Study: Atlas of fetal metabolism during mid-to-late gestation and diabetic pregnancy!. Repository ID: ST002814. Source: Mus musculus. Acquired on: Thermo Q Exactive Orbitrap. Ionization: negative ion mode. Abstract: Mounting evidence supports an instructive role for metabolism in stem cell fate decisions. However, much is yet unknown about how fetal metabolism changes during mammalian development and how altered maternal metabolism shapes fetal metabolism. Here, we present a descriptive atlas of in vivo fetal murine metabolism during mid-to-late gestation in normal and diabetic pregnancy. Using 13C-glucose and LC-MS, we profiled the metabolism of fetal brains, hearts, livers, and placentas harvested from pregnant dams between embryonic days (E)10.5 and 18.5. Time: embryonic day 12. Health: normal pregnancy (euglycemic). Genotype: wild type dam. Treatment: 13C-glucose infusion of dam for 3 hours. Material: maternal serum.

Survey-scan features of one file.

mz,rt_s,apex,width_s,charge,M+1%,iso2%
167.0522,1514,1.8e4,36,-,-,-
228.1242,1514,1.4e4,186,-,-,-
436.0367,1514,9.5e3,61,-,-,-
135.0647,1514,9.3e3,69,-,-,-
213.1481,1518,8.4e3,172,-,-,-
165.9972,1521,1.3e4,68,-,-,-
111.0072,1521,9.3e3,83,-,-,-
181.0853,1521,8.4e3,257,-,-,-
184.0966,1521,8.0e3,71,-,-,-
182.9456,1525,3.0e4,22,-,-,-
184.9422,1525,1.1e4,97,-,-,-
160.0751,1525,1.1e4,179,-,-,-
241.0708,1525,8.5e3,112,-,-,-
99.0068,1525,8.2e3,28,-,-,-
242.2195,1525,8.1e3,32,-,-,-
182.9546,1528,9.0e4,83,-,-,-
183.0274,1532,9.2e4,18,-,-,-
184.9769,1532,9.7e3,22,-,-,-
162.0758,1535,9.9e3,87,-,-,-
169.0854,1539,1.9e4,18,-,-,-
216.9637,1539,9.5e3,256,-,-,-
141.0177,1543,9.0e3,153,-,-,-
265.0851,1543,8.3e3,167,-,-,-
184.9321,1546,3.8e4,93,-,-,-
184.9527,1546,2.5e4,124,-,-,-
94.9688,1546,2.1e4,68,-,-,-
167.0521,1546,1.8e4,18,-,-,-
166.0440,1546,1.4e4,25,-,-,-
182.9548,1549,9.3e4,145,-,-,-
184.9513,1549,3.1e4,192,-,-,-
184.9262,1549,1.1e4,46,-,-,-
531.9805,1549,9.7e3,73,-,-,-
182.9905,1553,1.1e5,107,-,-,-
436.8558,1557,8.6e3,28,-,-,-
184.8945,1560,2.2e4,36,-,-,-
166.1107,1560,1.6e4,14,-,-,-
321.8938,1560,8.5e3,85,-,-,-
182.9373,1564,1.1e5,46,-,-,-
136.9897,1567,9.5e3,191,-,-,-
166.0387,1567,9.2e3,56,-,-,-
299.2579,1567,9.2e3,87,-,-,-
227.1276,1567,8.8e3,46,-,-,-
184.9771,1571,8.7e3,18,-,-,-
167.0522,1574,1.9e4,42,-,-,-
172.0602,1574,9.3e3,52,-,-,-
211.1076,1574,8.7e3,135,-,-,-
182.9443,1578,2.4e4,35,-,-,-
121.0643,1578,1.0e4,28,-,-,-
109.0391,1582,8.6e3,81,-,-,-
182.9297,1585,3.7e4,49,-,-,-
183.0288,1592,8.3e4,42,-,-,-
166.0600,1592,1.5e4,14,-,-,-
100.9840,1595,2.8e5,157,-,-,-
94.9914,1595,3.3e4,52,-,-,-
248.9721,1595,8.1e3,73,-,-,-
182.9349,1602,1.1e5,38,-,-,-
184.9316,1602,3.6e4,31,-,-,-
166.0288,1602,2.4e4,45,-,-,-
125.0340,1602,8.3e3,74,-,-,-
408.1677,1602,8.1e3,59,-,-,-
182.9873,1606,9.0e4,34,-,-,-
182.9962,1606,4.4e4,14,-,-,-
184.9937,1606,1.2e4,56,-,-,-
241.0708,1609,9.0e3,84,-,-,-
184.9442,1609,8.7e3,88,-,-,-
100.9840,1616,2.7e5,21,-,-,-
100.9840,1627,2.8e5,22,-,-,-
166.0599,1627,1.7e4,66,-,-,-
182.9367,1630,1.1e5,42,-,-,-
183.0301,1630,8.1e4,28,-,-,-
166.1111,1630,1.7e4,42,-,-,-
94.9695,1630,1.3e4,28,-,-,-
182.8975,1634,8.8e4,49,-,-,-
237.1331,1641,1.3e4,39,-,-,-
167.0521,1644,1.9e4,67,-,-,-
185.0554,1644,8.7e3,66,-,-,-
182.9806,1648,2.7e4,39,-,-,-
100.9840,1651,2.9e5,17,-,-,-
